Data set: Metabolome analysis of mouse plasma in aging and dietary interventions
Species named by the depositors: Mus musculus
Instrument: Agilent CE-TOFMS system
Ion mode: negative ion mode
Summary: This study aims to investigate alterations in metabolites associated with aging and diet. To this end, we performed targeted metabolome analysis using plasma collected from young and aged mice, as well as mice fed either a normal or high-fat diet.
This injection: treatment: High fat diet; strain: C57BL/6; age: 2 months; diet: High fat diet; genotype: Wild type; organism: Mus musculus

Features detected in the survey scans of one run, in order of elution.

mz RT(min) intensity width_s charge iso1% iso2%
121.662 1.37 1.6e3 7 - - -
60.355 1.38 4.9e3 8 - - -
60.917 1.38 2.5e3 7 - - -
61.491 1.38 1.8e3 7 - - -
106.025 1.39 1.9e3 6 - - -
89.024 1.39 1.5e3 55 - - -
58.976 1.40 4.3e3 5 - - -
124.036 1.41 3.6e3 15 - - -
121.354 1.42 2.0e3 9 - - -
60.469 1.44 4.1e3 4 - - -
92.537 1.44 1.8e3 5 - - -
92.133 1.45 1.0e4 13 - - -
60.881 1.45 2.6e3 3 - - -
61.668 1.45 1.6e3 4 - - -
124.039 1.46 4.1e3 12 - - -
60.283 1.47 5.5e3 5 - - -
58.625 1.47 3.7e3 9 - - -
118.047 1.47 1.8e3 4 - - -
58.811 1.48 4.3e3 7 - - -
120.172 1.49 7.1e3 6 - - -
294.981 1.49 1.8e3 77 - - -
682.023 1.49 1.7e3 27 - - -
61.838 1.49 1.4e3 9 - - -
61.112 1.50 2.6e3 5 - - -
60.963 1.50 2.5e3 7 - - -
96.969 1.50 1.8e3 15 - - -
77.023 1.50 1.6e3 26 - - -
118.223 1.51 2.0e3 13 - - -
121.630 1.51 1.6e3 7 - - -
60.428 1.53 4.5e3 6 - - -
120.945 1.53 2.6e3 7 - - -
118.927 1.53 1.7e3 7 - - -
61.144 1.54 2.5e3 13 - - -
61.190 1.54 2.4e3 7 - - -
118.286 1.54 2.1e3 4 - - -
61.235 1.54 2.1e3 6 - - -
120.236 1.56 5.9e3 5 - - -
60.391 1.56 4.9e3 3 - - -
58.936 1.56 4.7e3 11 - - -
121.182 1.56 2.4e3 5 - - -
